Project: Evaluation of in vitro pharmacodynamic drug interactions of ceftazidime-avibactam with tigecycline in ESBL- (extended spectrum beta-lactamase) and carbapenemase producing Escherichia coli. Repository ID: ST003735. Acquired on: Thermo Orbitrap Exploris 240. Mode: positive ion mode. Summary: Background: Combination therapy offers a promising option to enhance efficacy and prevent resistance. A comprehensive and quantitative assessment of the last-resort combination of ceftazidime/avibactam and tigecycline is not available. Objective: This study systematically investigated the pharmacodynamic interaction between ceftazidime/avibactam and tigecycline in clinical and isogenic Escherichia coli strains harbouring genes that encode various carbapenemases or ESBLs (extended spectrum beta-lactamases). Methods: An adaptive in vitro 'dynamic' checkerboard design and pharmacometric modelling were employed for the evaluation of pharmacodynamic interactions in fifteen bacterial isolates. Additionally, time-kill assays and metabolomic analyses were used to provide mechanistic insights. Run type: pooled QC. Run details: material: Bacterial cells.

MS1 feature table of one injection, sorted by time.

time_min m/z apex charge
5.30 525.3024 1.8e6 1
5.30 534.2948 1.4e6 1
5.30 594.3683 1.1e6 -
5.30 545.3111 5.6e5 1
5.30 519.2210 5.1e5 -
5.31 637.3581 1.2e6 1
5.31 433.2418 7.9e5 -
5.31 513.2812 6.3e5 -
5.31 458.2062 5.8e5 -
5.31 588.3595 5.6e5 1
5.31 664.4015 5.2e5 -
5.31 189.1232 4.9e5 -
5.33 366.2021 9.9e5 1
5.33 217.1474 6.6e5 -
5.33 639.4067 6.0e5 -
5.33 562.2894 5.8e5 1
5.35 625.3910 8.9e5 -
5.35 412.1840 7.8e5 -
5.36 382.2445 3.3e6 1
5.36 213.1232 2.4e6 -
5.36 144.1017 1.8e6 -
5.36 227.1389 1.6e6 1
5.36 424.2074 1.5e6 1
5.36 293.1128 1.2e6 1
5.36 72.0794 1.1e6 -
5.36 215.1458 7.2e5 -
5.38 70.0650 1.9e6 -
5.38 218.1515 9.8e5 -
5.38 356.2176 8.8e5 -
5.38 171.1490 8.6e5 -
5.39 69.0697 4.9e6 -
5.39 610.3073 1.0e6 1
5.41 115.0864 1.8e6 -
5.41 132.1219 1.0e6 -
5.41 228.1770 6.9e5 -
5.42 638.4226 2.7e6 1
5.42 601.3912 1.4e6 1
5.42 257.1606 1.1e6 -
5.42 618.3235 7.9e5 -
5.42 236.1643 7.2e5 -
5.42 728.4536 5.8e5 -
5.44 211.1440 4.7e6 1
5.44 546.3491 4.3e6 1
5.44 132.1050 2.9e6 -
5.44 178.0861 2.8e6 -
5.44 209.1031 2.7e6 1
5.44 173.1283 2.6e6 1
5.44 70.0650 1.9e6 -
5.44 132.0807 1.1e6 -
5.44 229.1676 1.1e6 1
5.44 577.3372 1.1e6 -
5.44 319.1991 8.8e5 -
5.44 197.1283 8.2e5 -
5.44 138.1155 5.9e5 -
5.44 559.3808 5.6e5 -
5.45 657.3783 5.1e6 1
5.45 673.3521 2.6e6 1
5.45 629.3857 1.9e6 1
5.45 300.1915 1.3e6 -
5.45 295.1758 1.2e6 -
5.45 677.4068 1.1e6 -
5.45 86.0986 1.1e6 -
5.45 350.1473 1.0e6 -
5.45 86.0854 7.0e5 -
5.45 642.4178 6.7e5 -
5.45 587.3758 6.3e5 1
5.45 603.3702 5.9e5 1
5.45 649.4121 5.8e5 -
5.47 92.1101 3.7e6 -
5.47 182.0922 1.5e6 -
5.47 691.4224 1.4e6 1
5.47 667.3681 8.8e5 1
5.47 86.1073 5.7e5 -
5.48 453.2105 2.2e6 1
5.48 437.2365 1.1e6 -
5.48 421.1601 8.5e5 -
5.48 297.1554 6.6e5 -
5.48 86.0985 5.5e5 -
5.50 164.0704 5.1e6 1
5.50 116.0817 2.6e6 -
5.50 384.1584 1.6e6 1
5.50 132.0812 1.3e6 -
5.50 612.3590 1.3e6 1
5.52 566.3210 2.0e6 1
5.52 156.0420 1.3e6 -
5.52 537.3388 9.2e5 1
5.52 457.2638 6.9e5 -
5.53 233.1605 4.3e6 1
5.53 429.2704 2.4e6 1
5.53 634.3433 1.0e6 1
5.53 226.1473 9.0e5 -
5.53 596.3760 5.5e5 -
5.55 221.0918 9.5e5 -
5.55 330.2020 6.3e5 -
5.55 599.3754 6.1e5 -
5.56 116.0705 5.1e6 -
5.56 640.4018 1.2e6 1
5.58 322.1757 7.6e5 -
5.58 490.1850 6.9e5 -
5.59 209.1283 5.0e6 1
5.59 575.3212 1.5e6 1
5.59 343.2336 1.4e6 1
5.59 227.1519 1.3e6 -
5.59 159.0762 1.1e6 -
5.59 394.1969 1.1e6 1
5.59 588.3018 7.1e5 1
5.59 585.3596 6.7e5 1
5.59 603.3488 6.0e5 1
5.59 447.2021 5.9e5 -
5.61 444.2124 5.7e6 1
5.61 212.1392 1.7e6 -
5.61 511.2503 9.9e5 -
5.61 669.3594 9.3e5 1
5.61 295.1524 7.0e5 -
5.61 467.2608 5.3e5 -
5.62 72.0806 2.0e6 -
5.62 596.3393 1.9e6 1
5.62 373.1602 1.1e6 -
5.62 295.1543 8.8e5 -
5.64 296.1621 8.7e5 -
5.64 182.0810 6.1e5 -
5.65 589.3223 1.0e6 1
5.65 521.2599 8.0e5 1
5.65 644.3312 7.6e5 1
5.67 408.2125 8.5e5 1
5.67 257.1465 7.9e5 -
5.67 379.2053 7.1e5 -
5.69 87.0996 1.8e6 -
5.69 344.1926 7.6e5 -
5.73 452.2499 2.7e6 1
5.73 488.3186 2.0e6 1
5.73 358.1606 8.3e5 -
5.73 118.0683 5.6e5 -
5.75 255.1583 8.1e5 1
5.75 119.0831 6.8e5 -
5.76 227.1024 4.6e6 1
5.76 118.0888 1.6e6 -
5.76 118.0689 5.3e5 -
5.78 378.2020 3.0e6 -
5.78 377.1851 1.4e6 1
5.78 454.2656 8.9e5 -
5.79 216.1358 3.2e6 -
5.81 431.2974 2.4e6 1
5.82 237.1233 4.6e6 1
5.82 314.2184 4.6e6 1
5.82 546.3491 4.3e6 1
5.82 319.2053 2.4e6 -
5.82 577.2971 1.6e6 1
5.82 329.1493 1.4e6 1
5.82 592.3331 9.3e5 1
5.82 118.0895 9.1e5 -
5.82 215.1545 9.1e5 -
5.82 215.1225 7.1e5 2
5.82 228.4186 6.1e5 -
5.84 215.1295 2.6e6 -
5.84 215.0959 2.2e6 -
5.84 215.1272 1.3e6 -
5.84 320.1634 7.0e5 -
5.86 441.2341 2.4e6 1
5.86 356.1579 1.7e6 1
5.87 588.3595 1.7e6 1
5.87 169.1333 1.4e6 -
5.87 329.1341 1.0e6 -
5.87 340.1839 8.9e5 -
5.89 70.0640 4.0e6 1
5.89 253.0945 6.9e5 -
5.90 374.2282 4.3e6 1
5.90 141.0657 2.8e6 -
5.90 611.3753 1.1e6 1
5.90 603.3702 9.1e5 -
5.90 228.4167 7.7e5 -
5.92 500.3073 2.5e6 1
5.92 502.3230 1.6e6 1
5.92 447.2235 1.1e6 1
5.92 215.1793 1.0e6 -
5.92 273.1555 7.1e5 -
5.92 512.2707 6.8e5 -
5.92 403.2548 5.7e5 -
5.93 133.0316 5.1e6 -
5.93 288.1914 1.5e6 1
5.93 352.1865 8.3e5 -
5.93 500.2234 7.5e5 -
5.93 497.2601 5.3e5 -
5.95 566.3167 1.5e6 1
5.95 182.0810 1.2e6 -
5.95 136.0756 8.5e5 -
5.95 324.1317 6.2e5 -
5.95 427.2547 6.1e5 -
5.96 488.3074 3.6e6 1
5.96 495.2808 3.2e6 1
5.96 302.1496 1.7e6 1
5.96 574.3437 1.6e6 1
5.96 617.3860 7.8e5 1
5.96 559.3442 7.6e5 -
5.96 129.1021 7.5e5 -
5.96 217.0970 5.8e5 -
5.96 61.0104 5.3e5 -
5.98 131.1177 3.1e6 1
5.98 274.1759 3.0e6 1
5.98 76.0755 2.2e6 -
